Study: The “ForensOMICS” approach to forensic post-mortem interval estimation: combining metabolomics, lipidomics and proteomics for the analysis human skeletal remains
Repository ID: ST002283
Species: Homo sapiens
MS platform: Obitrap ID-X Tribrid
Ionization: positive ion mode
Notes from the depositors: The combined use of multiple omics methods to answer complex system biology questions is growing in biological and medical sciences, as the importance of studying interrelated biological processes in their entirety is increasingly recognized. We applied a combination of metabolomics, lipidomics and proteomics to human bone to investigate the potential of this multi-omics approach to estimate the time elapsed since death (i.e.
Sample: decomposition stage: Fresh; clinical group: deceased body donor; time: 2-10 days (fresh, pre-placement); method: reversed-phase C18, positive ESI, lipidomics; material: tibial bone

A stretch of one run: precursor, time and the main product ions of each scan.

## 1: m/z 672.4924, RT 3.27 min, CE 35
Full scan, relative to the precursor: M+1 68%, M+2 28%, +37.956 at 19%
#mass|rel_int %
89.0595|78
133.0858|81
213.1119|85
227.1272|98
313.2733|48
383.2074|62
401.2169|100
469.3523|79
483.3677|67
639.4452|75

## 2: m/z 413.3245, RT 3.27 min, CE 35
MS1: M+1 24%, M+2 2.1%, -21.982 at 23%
#mass|rel_int %
173.4613|3
413.3238|100

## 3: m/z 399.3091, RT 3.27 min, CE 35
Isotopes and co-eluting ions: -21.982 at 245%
#mass|rel_int %
85.9496|3
88.1254|2
90.8903|3
93.8793|3
99.1372|3
168.0052|3
176.9453|3
265.2719|5
306.1364|3
399.3079|100

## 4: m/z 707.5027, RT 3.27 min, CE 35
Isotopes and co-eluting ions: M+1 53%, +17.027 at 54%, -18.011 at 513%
#mass|rel_int %
223.1317|2
369.2272|2
420.2859|2
433.2945|1
457.8616|1
533.3832|7
539.1620|2
589.4102|2
619.4217|10
707.4980|100

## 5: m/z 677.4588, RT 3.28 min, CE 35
#mass|rel_int %
153.1364|3
163.0715|3
305.0753|4
341.8853|4
351.6573|3
425.0811|3
431.3932|3
507.3648|6
590.4898|5
677.4570|100

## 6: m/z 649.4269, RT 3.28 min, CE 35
#mass|rel_int %
89.0594|90
103.8836|75
132.1600|82
192.9844|84
380.3115|100
448.4759|91

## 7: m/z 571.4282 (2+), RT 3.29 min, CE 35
#mass|rel_int %
117.0908|17
133.0856|100
173.4603|96
177.1118|54
221.1379|36
341.3409|17
371.2276|18
428.2617|29
554.4338|20
562.9150|18

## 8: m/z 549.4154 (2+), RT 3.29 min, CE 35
#mass|rel_int %
133.0856|100
147.3578|17
173.4583|37
177.1118|47
199.1250|14
221.1380|23
341.3412|11
406.2479|17
540.9029|11
635.3914|11

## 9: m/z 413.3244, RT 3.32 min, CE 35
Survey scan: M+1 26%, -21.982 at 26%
#mass|rel_int %
70.0648|1
78.9469|1
93.0612|1
235.2287|1
239.9870|1
243.2189|1
292.0586|1
368.3161|1
413.3237|100

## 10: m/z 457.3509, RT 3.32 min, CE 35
#mass|rel_int %
101.8689|13
135.1610|11
163.1047|12
289.0988|22
316.1775|13
345.1614|53
358.7636|13
401.2241|100
411.8769|11
457.3504|97

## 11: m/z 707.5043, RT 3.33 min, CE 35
#mass|rel_int %
91.0538|2
533.3839|4
534.9641|3
563.9338|3
589.4081|3
619.4203|14
707.4991|100

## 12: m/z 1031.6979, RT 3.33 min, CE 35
#mass|rel_int %
175.2184|23
197.0037|22
307.1102|23
437.2587|22
490.8189|24
508.9787|23
754.5465|23
963.1627|29
1031.6886|100

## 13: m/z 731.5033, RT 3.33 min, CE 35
#mass|rel_int %
133.0865|42
181.9513|23
184.0744|95
241.0067|25
325.7409|24
392.3786|30
439.2037|27
462.1075|26
475.1661|27
731.5075|100

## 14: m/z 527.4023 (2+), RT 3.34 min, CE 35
#mass|rel_int %
133.0857|75
155.0984|18
173.4567|100
173.4662|64
177.1120|46
221.1378|36
328.2052|16
384.2358|38
547.3321|13
635.3851|21

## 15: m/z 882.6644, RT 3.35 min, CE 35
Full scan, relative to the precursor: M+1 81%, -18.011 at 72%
#mass|rel_int %
95.0852|31
102.0574|34
108.9244|33
156.1739|43
182.1896|64
255.2311|90
283.2627|100
385.9766|60
629.2474|58
669.8600|68

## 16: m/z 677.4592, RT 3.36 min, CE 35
#mass|rel_int %
86.1527|6
102.6467|6
133.7442|6
173.4600|100
209.2069|6
311.8424|6
677.4498|64

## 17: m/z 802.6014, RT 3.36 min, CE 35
#mass|rel_int %
184.0732|100
248.7948|50
277.2572|57
326.1643|55
339.9804|62
353.7016|60
414.0565|59
503.9124|63
738.4001|60
778.7018|68

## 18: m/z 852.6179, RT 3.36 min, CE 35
#mass|rel_int %
104.9786|55
116.8816|72
117.0699|79
131.0868|83
215.1696|83
266.7218|89
510.8355|100
624.6965|98

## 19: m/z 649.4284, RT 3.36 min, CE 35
#mass|rel_int %
160.9374|93
434.0814|100
463.3137|96

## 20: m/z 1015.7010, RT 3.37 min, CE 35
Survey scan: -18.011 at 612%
#mass|rel_int %
137.9215|12
143.1257|12
156.1435|11
279.8481|14
311.3326|16
584.9965|16
595.4163|17
737.2612|16
791.4055|15
1015.6884|100

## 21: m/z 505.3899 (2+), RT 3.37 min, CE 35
#mass|rel_int %
102.0673|14
124.0803|10
133.0856|100
134.0891|15
173.4605|96
177.1118|35
221.1381|30
221.6401|19
362.7243|27
592.3597|12

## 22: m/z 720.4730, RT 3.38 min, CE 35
#mass|rel_int %
108.0136|18
145.9551|18
179.9115|21
184.0736|33
258.7406|18
311.3506|18
400.8414|18
517.9111|20
632.0620|18
720.4818|100

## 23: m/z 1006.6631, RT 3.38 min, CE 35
#mass|rel_int %
163.1116|80
219.1739|65
321.1324|71
377.1971|78
469.1834|44
487.1955|46
635.2482|70
653.2571|100
709.3207|94
783.3990|39

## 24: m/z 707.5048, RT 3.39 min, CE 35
#mass|rel_int %
99.0769|3
129.1451|3
298.2064|3
339.2925|3
486.0052|3
619.4232|9
625.0333|4
707.4980|100

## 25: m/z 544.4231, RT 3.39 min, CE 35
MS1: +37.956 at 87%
#mass|rel_int %
79.9020|65
89.0594|74
93.0348|59
134.1026|66
213.2302|67
225.8571|54
498.0946|73
509.3823|100

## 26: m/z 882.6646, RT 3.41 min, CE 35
#mass|rel_int %
166.8393|28
227.0687|31
227.2001|72
283.2630|100
300.2531|34
305.9133|31
326.8621|28
342.7610|29
777.0248|34
855.8369|28

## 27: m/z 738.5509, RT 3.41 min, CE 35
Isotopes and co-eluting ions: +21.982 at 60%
#mass|rel_int %
136.8392|63
162.0914|78
178.1731|81
181.2340|75
343.7239|97
469.3556|88
727.9550|100

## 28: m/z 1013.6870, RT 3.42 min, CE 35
#mass|rel_int %
102.9241|4
209.7654|5
225.0265|6
334.1321|6
353.0001|8
484.3954|8
626.1423|7
651.4161|7
990.2549|8
1013.6796|100

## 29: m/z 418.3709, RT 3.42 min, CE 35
#mass|rel_int %
90.9764|100
91.9318|52
172.1064|49
282.9045|75
300.9160|82
350.8925|96

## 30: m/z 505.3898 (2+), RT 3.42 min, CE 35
#mass|rel_int %
133.0856|100
173.4556|41
173.4654|56
177.1119|33
221.1386|18
341.3407|13
362.2221|47
388.0189|13
514.7170|13
591.3602|14

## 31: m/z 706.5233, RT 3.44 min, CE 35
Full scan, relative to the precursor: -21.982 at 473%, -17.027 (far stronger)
#mass|rel_int %
89.0600|100
134.0794|71
216.0598|91
218.7514|66
226.7835|72
461.2459|91

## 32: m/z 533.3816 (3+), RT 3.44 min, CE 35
#mass|rel_int %
133.0856|2
173.4591|7
173.4679|1
177.1120|1
195.0986|2
251.1244|1
339.2899|1
516.3626|2
533.3809|100
1217.9933|1

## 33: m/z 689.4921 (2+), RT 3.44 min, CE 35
#mass|rel_int %
173.4595|10
691.5131|100

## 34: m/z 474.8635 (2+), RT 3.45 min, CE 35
#mass|rel_int %
147.3377|21
147.3472|24
147.3580|58
147.3678|28
147.3775|18
173.4549|24
173.4640|100
389.2209|19
575.5806|20
819.6747|23

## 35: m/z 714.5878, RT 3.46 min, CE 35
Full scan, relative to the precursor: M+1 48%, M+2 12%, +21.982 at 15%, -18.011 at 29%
#mass|rel_int %
97.1016|21
189.1130|28
227.1291|100
339.2929|43
397.2248|44
415.2356|44
493.3906|23
509.3868|66
533.4250|24
679.4843|51

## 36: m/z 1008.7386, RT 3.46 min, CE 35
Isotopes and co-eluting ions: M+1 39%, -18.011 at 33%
#mass|rel_int %
147.0113|65
199.0336|72
270.0666|86
706.2089|99
766.7441|93
771.0468|99
909.0596|88
966.8418|100

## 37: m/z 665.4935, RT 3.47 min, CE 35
#mass|rel_int %
89.0594|43
133.0858|24
177.1119|27
221.1376|13
444.8051|13
479.6746|14
497.9855|14
635.0458|15
648.4418|21
665.4922|100

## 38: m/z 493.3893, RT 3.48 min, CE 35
#mass|rel_int %
89.0595|32
109.1011|24
133.0860|18
158.8074|12
207.2252|12
255.1441|13
325.1391|12
328.8626|12
413.2610|13
493.3887|100

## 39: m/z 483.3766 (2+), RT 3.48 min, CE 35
#mass|rel_int %
133.0856|100
173.4570|35
173.4665|17
177.1118|41
221.1382|25
283.1749|20
284.1785|22
340.2089|26
466.3826|44
503.3065|16

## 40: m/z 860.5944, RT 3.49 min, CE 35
#mass|rel_int %
133.0856|100
177.1118|79
184.0730|53
227.2002|73
255.2318|58
283.2636|64
341.3406|72
597.9916|36
843.6399|68
860.5883|77

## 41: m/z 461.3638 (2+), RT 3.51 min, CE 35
#mass|rel_int %
133.0856|43
173.4623|100
177.1118|25
199.1248|9
221.1380|10
318.1962|21
401.3410|11
443.3527|10
459.2800|14
461.3615|21

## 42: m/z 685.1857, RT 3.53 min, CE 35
#mass|rel_int %
89.0595|100
95.0853|64
97.1011|41
109.1011|41
133.0858|44
177.1119|46
339.2893|72
385.2228|49
480.3779|50
650.4695|68

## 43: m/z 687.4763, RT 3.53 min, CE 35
#mass|rel_int %
86.9886|15
89.0595|29
133.0858|31
177.1121|21
340.2930|22
432.6583|17
493.3896|20
494.3917|44
646.0035|15
687.4756|100

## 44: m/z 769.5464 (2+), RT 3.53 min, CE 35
#mass|rel_int %
133.0856|100
173.4581|73
173.4671|13
177.1118|56
221.1378|32
341.3415|26
385.3685|13
397.2430|15
761.5341|16
769.5422|18

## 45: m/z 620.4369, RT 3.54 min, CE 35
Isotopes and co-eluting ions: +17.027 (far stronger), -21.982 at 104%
#mass|rel_int %
89.0594|30
133.0855|38
177.1117|21
233.1899|25
257.3047|13
277.2160|22
297.3471|13
555.4921|14
603.4078|39
620.4449|100

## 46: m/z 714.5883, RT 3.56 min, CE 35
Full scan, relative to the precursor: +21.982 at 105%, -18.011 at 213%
#mass|rel_int %
91.0786|47
127.8463|40
140.8164|48
227.1287|65
283.2648|77
379.2355|45
596.5718|50
679.4797|100

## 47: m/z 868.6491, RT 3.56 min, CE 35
#mass|rel_int %
99.1101|59
196.8432|82
196.8524|87
201.2037|95
232.2502|79
247.2100|76
284.9444|96
580.6160|94
636.4420|100
795.2322|97

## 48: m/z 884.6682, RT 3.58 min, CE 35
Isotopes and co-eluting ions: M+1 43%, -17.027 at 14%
#mass|rel_int %
227.2003|100
884.6677|18

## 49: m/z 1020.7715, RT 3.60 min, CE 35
#mass|rel_int %
109.0216|57
115.8408|66
166.1148|75
170.0988|71
200.7885|82
233.9621|82
242.2277|94
370.3676|84
718.4954|100

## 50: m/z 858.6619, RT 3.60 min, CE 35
#mass|rel_int %
133.0858|100
184.0732|89
189.1121|49
227.1278|60
228.1307|52
233.9235|49
243.8128|45
345.0681|42
477.1589|47
567.1948|53

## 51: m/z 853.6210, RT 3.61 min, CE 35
#mass|rel_int %
96.0365|48
342.0939|91
428.2661|82
538.0294|100
689.0278|85
730.4509|85

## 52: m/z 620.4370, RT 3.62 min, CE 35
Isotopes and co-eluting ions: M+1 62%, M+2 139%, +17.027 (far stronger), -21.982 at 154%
#mass|rel_int %
89.0596|16
133.0858|11
227.2005|10
233.1897|12
277.2163|10
313.7979|7
482.8779|7
489.1127|7
603.4090|24
620.4442|100

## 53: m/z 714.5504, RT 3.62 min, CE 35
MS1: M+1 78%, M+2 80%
#mass|rel_int %
89.0598|63
253.1438|60
257.9552|58
283.2646|100
283.7838|57
492.6683|60

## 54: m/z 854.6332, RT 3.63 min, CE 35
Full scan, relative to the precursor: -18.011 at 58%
#mass|rel_int %
125.0959|64
213.1288|51
227.1272|73
227.2009|70
275.2003|66
293.2114|100
509.3833|88
716.6890|57
801.5967|74
815.7247|61

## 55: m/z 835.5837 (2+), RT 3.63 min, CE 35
#mass|rel_int %
147.3369|8
147.3466|8
147.3567|20
147.3668|10
147.3764|7
173.4584|42
265.6579|7
281.3037|7
837.5742|100
901.1577|7

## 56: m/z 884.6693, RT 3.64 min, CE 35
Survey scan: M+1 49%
#mass|rel_int %
227.1280|3
227.2003|100
271.2265|3
341.4128|2
402.4059|3
487.6596|2
522.2899|3
749.2974|2
843.6334|2
884.6691|15

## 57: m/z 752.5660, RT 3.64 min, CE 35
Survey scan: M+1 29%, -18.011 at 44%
#mass|rel_int %
87.0437|44
101.0750|41
104.1006|42
111.8738|41
113.8582|42
133.0858|100
205.9164|62
242.1475|59
311.9901|66
717.1208|84

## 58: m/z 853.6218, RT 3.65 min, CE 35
#mass|rel_int %
106.1248|49
107.0330|51
108.0724|52
113.0800|57
159.8945|71
223.7505|76
260.7976|84
370.7613|86
658.4418|100
743.3014|92

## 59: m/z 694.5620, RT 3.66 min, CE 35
#mass|rel_int %
143.1598|53
211.8108|60
219.7777|54
278.9442|60
382.7173|57
463.3146|84
573.0208|59
613.4853|100
631.4944|94
636.6755|54

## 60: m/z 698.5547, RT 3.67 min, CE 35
#mass|rel_int %
97.1016|21
109.1017|33
125.0967|23
189.1133|27
227.1292|87
399.2411|100
491.3769|20
493.3928|61
509.3875|53
663.4876|87

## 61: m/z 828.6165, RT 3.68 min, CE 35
#mass|rel_int %
203.8553|56
252.1225|55
399.2372|100
402.6938|60
483.3665|83
505.4395|61
637.4645|56
727.0183|53
786.8802|56
826.3571|66

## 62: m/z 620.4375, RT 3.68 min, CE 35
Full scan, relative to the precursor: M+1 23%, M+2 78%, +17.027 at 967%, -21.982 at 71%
#mass|rel_int %
89.0595|19
121.0644|9
133.0859|17
227.2000|9
233.1897|12
277.2155|17
318.2166|10
379.3425|9
603.4106|27
620.4421|100

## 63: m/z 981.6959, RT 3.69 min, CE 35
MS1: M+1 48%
#mass|rel_int %
103.8718|14
118.0921|16
184.8445|22
199.0513|26
594.5922|30
801.6006|28
981.6938|100

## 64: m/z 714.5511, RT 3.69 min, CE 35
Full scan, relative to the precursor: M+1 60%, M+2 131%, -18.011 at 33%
#mass|rel_int %
120.0125|77
123.0802|70
164.8904|80
167.9891|67
283.2636|88
309.9271|82
493.3926|100
553.6400|80
651.4543|88
708.2704|83

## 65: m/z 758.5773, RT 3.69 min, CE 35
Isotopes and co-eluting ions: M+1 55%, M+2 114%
#mass|rel_int %
127.8602|48
131.0456|47
151.0413|55
184.0736|78
224.1508|62
265.2772|68
334.0670|100
353.9495|69
370.0226|68
493.3879|95

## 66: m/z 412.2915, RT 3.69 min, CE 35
#mass|rel_int %
87.0439|100
125.9942|99
156.8896|95
167.8430|87

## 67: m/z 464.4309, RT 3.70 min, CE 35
#mass|rel_int %
71.0854|57
74.0961|55
89.0596|73
133.0857|42
149.0230|100
150.9874|33
211.8389|32
302.2119|35
313.0847|35
419.3736|79

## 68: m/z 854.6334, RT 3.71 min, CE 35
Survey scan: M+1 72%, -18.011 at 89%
#mass|rel_int %
227.1273|100
235.8645|44
260.1916|42
293.2118|55
327.7560|54
438.2568|42
489.4675|45
509.3836|76
537.3355|48
828.2416|53

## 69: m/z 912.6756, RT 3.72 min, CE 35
#mass|rel_int %
132.9982|59
156.0735|62
160.8171|70
193.9754|76
226.1281|93
378.3618|79
555.6245|81
629.4387|100
716.6387|92
876.5038|96

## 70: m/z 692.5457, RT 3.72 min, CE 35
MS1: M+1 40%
#mass|rel_int %
82.9579|27
110.1508|28
184.0731|100
217.9289|32
257.2579|30
260.9392|27
268.8551|30
303.0554|27
305.8036|29
444.3178|33

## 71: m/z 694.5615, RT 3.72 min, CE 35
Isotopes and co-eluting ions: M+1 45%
#mass|rel_int %
83.9803|37
171.8046|43
188.7911|32
246.2049|36
284.9962|38
430.2036|36
463.3178|41
531.4051|61
582.5292|38
613.4832|100

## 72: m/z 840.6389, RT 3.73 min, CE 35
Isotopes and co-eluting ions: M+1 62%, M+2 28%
#mass|rel_int %
227.2002|100
840.6412|17

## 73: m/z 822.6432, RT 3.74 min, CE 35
#mass|rel_int %
89.0595|100
133.0856|96
177.1116|83
184.0727|70
188.2151|43
238.1011|46
343.8798|46
385.8034|50
584.3890|53
614.5258|56

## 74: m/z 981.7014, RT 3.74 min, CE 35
#mass|rel_int %
103.8906|13
104.9315|16
123.0215|16
267.0708|25
345.1818|22
725.3870|26
893.6110|37
963.6950|27
981.6958|100

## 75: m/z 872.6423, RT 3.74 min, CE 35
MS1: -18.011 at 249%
#mass|rel_int %
93.0697|54
104.1125|50
135.8631|59
199.1071|81
223.1933|77
227.1270|94
303.7059|100
483.0675|87
549.3177|87
596.0508|78

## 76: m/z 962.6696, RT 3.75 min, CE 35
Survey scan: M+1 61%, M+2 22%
#mass|rel_int %
415.1743|12
471.2368|9
527.2996|15
581.2379|6
619.2901|5
637.3007|6
675.3499|5
693.3622|10
749.4266|5
962.6695|100

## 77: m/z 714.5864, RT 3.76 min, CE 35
#mass|rel_int %
109.1016|46
156.9164|46
227.1290|100
255.0582|49
333.9382|49
339.2907|57
380.3129|47
493.3931|79
636.6450|51
642.2762|49

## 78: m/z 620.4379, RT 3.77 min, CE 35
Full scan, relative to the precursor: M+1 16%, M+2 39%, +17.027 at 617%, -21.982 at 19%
#mass|rel_int %
89.0595|7
123.0711|3
133.0858|6
177.1122|3
233.1899|4
277.2166|5
412.8364|3
412.9517|3
603.4118|8
620.4443|100

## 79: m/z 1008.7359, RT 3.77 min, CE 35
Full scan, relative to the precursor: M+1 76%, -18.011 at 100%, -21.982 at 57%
#mass|rel_int %
133.0858|100
141.1400|62
174.8933|71
293.7836|91
302.1765|81
382.8655|81
389.3451|92
491.5993|91
633.8442|95
941.5413|86

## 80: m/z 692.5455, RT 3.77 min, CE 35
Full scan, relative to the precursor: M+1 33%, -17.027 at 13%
#mass|rel_int %
125.1304|14
184.0729|100
284.0584|11
289.0023|12
332.2499|13
629.4821|22

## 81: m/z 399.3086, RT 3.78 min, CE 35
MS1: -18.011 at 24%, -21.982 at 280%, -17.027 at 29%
#mass|rel_int %
71.0853|3
89.9163|1
94.9834|1
115.8692|1
121.8479|2
128.9702|1
154.9012|2
399.3080|100

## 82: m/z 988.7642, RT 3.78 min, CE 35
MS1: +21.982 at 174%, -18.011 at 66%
#mass|rel_int %
123.0802|49
161.1666|48
237.8371|47
263.9397|62
277.2160|89
293.2110|51
467.3748|100
506.7036|66
589.4800|59
988.7595|79

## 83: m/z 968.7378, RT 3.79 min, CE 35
#mass|rel_int %
133.0857|100
165.9184|62
166.0841|75
168.8328|62
782.1411|86

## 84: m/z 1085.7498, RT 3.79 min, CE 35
#mass|rel_int %
107.9063|3
113.9726|2
120.9644|2
132.8578|2
161.1490|3
180.2005|3
225.2139|3
459.6589|4
499.4916|4
1085.7502|100

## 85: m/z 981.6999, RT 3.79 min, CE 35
#mass|rel_int %
257.0876|7
303.2747|8
306.9521|8
321.9122|7
360.3838|8
392.2075|9
867.3542|8
893.6058|26
970.2881|9
981.6968|100

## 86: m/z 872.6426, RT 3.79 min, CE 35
#mass|rel_int %
109.1009|97
288.9142|85
306.6833|100
425.3741|94
509.3836|100
519.7176|84
542.0762|80
662.2943|98
679.4802|97
790.9186|94

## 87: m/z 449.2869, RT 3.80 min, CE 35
#mass|rel_int %
74.0977|6
89.0593|8
90.9765|14
92.8846|6
138.8618|6
177.1853|6
381.2979|6
449.2873|100

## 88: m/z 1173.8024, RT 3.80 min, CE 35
#mass|rel_int %
205.0890|2
207.8731|2
211.8741|2
223.8727|2
588.7674|2
603.6440|2
657.4910|3
725.8193|2
781.9420|2
1173.8021|100

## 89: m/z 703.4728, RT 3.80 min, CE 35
#mass|rel_int %
87.0443|19
89.0601|100
109.8753|13
133.0867|48
174.9374|15
485.8383|14
504.2108|14
515.3683|14
532.8256|13
703.4796|99

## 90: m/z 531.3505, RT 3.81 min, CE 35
#mass|rel_int %
84.9961|7
159.0436|7
185.0296|6
203.9651|6
248.8412|6
282.1027|6
313.3143|6
352.4099|6
531.3493|100

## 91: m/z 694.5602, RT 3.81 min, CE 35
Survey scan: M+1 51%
#mass|rel_int %
83.8975|74
110.0244|98
127.1060|76
135.9173|82
298.9979|83
411.9829|86
449.0209|73
463.9567|77
589.6265|82
631.4958|100

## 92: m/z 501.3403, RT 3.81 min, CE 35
#mass|rel_int %
150.0647|2
220.2491|2
224.1519|2
277.8879|2
319.1357|3
368.7018|3
501.3394|100

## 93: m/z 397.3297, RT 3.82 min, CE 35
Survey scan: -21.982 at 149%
#mass|rel_int %
65.9371|3
79.8995|4
114.0026|3
229.8378|3
397.3289|100

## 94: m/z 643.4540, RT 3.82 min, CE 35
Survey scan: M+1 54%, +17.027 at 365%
#mass|rel_int %
104.0227|5
133.0857|6
227.1277|7
313.2731|6
369.2272|7
370.2323|8
454.3580|5
468.3741|5
555.3643|6
643.4533|100

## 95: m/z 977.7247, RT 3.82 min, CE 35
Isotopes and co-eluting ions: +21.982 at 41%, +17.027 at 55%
#mass|rel_int %
325.0333|1
353.2302|4
479.2892|1
504.4024|1
647.4871|13
664.6183|1
693.6526|1
721.4873|10
742.3671|1
977.7267|100

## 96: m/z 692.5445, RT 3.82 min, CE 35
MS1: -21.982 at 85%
#mass|rel_int %
114.1335|15
171.9619|13
184.0730|100
618.6862|16
629.4738|18

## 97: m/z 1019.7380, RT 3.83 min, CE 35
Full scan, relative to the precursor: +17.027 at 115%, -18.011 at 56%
#mass|rel_int %
270.7204|3
311.7799|3
437.2480|3
444.3043|3
512.3143|3
673.5016|5
845.6076|7
901.6334|4
931.6490|21
1019.7363|100

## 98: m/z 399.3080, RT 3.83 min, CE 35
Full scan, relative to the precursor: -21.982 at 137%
#mass|rel_int %
64.9215|1
69.0002|1
96.8798|1
126.1523|1
162.8389|1
213.1662|1
254.7322|1
296.2940|1
399.3080|100

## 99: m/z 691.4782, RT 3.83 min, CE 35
#mass|rel_int %
89.0594|32
184.0731|100
248.7255|16
353.2318|32
409.2551|21
436.0674|16
519.3671|18
560.4426|16
575.3907|20
673.5068|16

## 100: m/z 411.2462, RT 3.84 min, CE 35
#mass|rel_int %
78.9025|83
166.9630|78
196.1026|100

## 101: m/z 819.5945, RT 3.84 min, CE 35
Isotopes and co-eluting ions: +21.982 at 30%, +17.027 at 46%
#mass|rel_int %
91.0678|2
184.0731|6
217.0614|1
219.1443|1
353.2304|4
489.3547|2
563.3564|8
647.4873|9
728.6005|1
819.5964|100

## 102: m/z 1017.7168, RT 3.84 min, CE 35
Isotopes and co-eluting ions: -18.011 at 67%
#mass|rel_int %
370.9078|4
396.0804|4
436.7381|4
464.5414|4
552.6490|4
575.1218|5
673.5021|7
843.6001|5
929.6260|11
1017.7132|100

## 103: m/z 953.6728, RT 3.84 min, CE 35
#mass|rel_int %
106.9779|2
110.9026|2
148.9982|3
184.1908|3
384.1834|3
527.0317|3
684.2551|3
953.6722|100

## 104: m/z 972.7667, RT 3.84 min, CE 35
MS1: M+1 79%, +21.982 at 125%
#mass|rel_int %
277.2158|49
383.2426|52
422.4694|20
423.2748|44
467.3727|100
505.3535|49
507.4055|54
512.9215|21
545.3848|35
589.4838|46

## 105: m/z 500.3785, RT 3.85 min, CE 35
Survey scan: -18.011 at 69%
#mass|rel_int %
88.8633|34
319.1360|100
353.3146|42
379.1881|46
431.8842|35
443.3336|37
450.4702|31

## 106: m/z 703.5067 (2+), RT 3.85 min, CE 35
#mass|rel_int %
133.0856|3
173.4601|32
367.2453|4
395.2769|3
533.3803|15
561.3760|4
571.3945|3
587.3921|4
705.5234|100
1191.9113|2

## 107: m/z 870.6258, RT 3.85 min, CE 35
#mass|rel_int %
227.1280|100
227.2201|59
277.2171|58
298.8522|70
439.2682|99
509.3838|73
548.0949|70
643.6274|77
823.1919|76
840.7919|81

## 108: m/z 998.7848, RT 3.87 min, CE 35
#mass|rel_int %
206.7566|47
277.2159|67
384.2903|49
424.2775|63
493.3876|100
494.3902|62
534.4225|59
615.4955|54
826.4993|55
854.1594|62

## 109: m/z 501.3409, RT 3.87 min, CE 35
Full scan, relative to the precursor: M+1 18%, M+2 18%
#mass|rel_int %
235.0571|2
300.8193|2
319.1353|2
341.7258|2
351.1284|2
377.8004|2
443.3346|5
477.7149|2
484.3526|2
501.3396|100

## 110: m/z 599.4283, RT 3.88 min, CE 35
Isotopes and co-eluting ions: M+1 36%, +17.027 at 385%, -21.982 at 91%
#mass|rel_int %
89.0595|10
91.0218|6
133.0857|8
167.0811|5
171.8298|6
261.1457|16
317.2082|6
599.4280|100

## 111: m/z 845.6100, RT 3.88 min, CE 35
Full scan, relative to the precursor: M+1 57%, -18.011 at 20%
#mass|rel_int %
93.9552|1
93.9588|2
184.0729|3
227.1271|1
328.7578|1
353.2306|4
515.3709|3
563.3562|5
673.5024|8
845.6111|100

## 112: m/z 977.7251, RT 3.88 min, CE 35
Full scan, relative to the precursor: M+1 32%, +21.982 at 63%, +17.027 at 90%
#mass|rel_int %
215.7621|2
323.3531|2
353.2307|5
490.4920|2
627.1097|2
647.4876|12
666.1545|2
721.4873|11
889.5934|2
977.7280|100

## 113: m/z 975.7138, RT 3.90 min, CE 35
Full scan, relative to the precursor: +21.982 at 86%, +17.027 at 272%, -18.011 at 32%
#mass|rel_int %
133.0858|4
201.0807|3
223.2742|3
228.9056|3
397.1336|3
415.3545|4
645.4723|7
647.4854|9
719.4707|10
975.7072|100

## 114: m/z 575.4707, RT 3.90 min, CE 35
#mass|rel_int %
95.1001|99
100.9637|79
109.0783|88
161.1546|93
162.0755|91
162.8684|94
225.0156|90
531.6393|97
545.0887|100

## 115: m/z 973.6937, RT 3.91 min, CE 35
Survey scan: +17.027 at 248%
#mass|rel_int %
97.1011|4
110.9916|4
112.0023|4
169.8038|6
206.9200|7
490.6888|8
826.5833|8
913.5818|9
973.6879|100

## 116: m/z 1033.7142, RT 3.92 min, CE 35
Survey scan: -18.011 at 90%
#mass|rel_int %
127.1409|11
164.8568|13
210.8076|16
272.7652|15
309.1508|22
355.2297|18
470.4708|17
827.4522|19
951.0533|18
1033.7141|100

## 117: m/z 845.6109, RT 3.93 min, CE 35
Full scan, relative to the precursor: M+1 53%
#mass|rel_int %
93.9556|2
93.9587|2
184.0730|3
353.2303|7
379.0353|1
515.3710|4
563.3555|7
660.3405|1
673.5013|12
845.6103|100

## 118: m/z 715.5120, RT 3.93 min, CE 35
#mass|rel_int %
89.0599|14
103.9514|8
223.0485|8
240.1490|11
493.3145|10
623.4818|10
639.0312|9
647.4905|10
715.5156|100
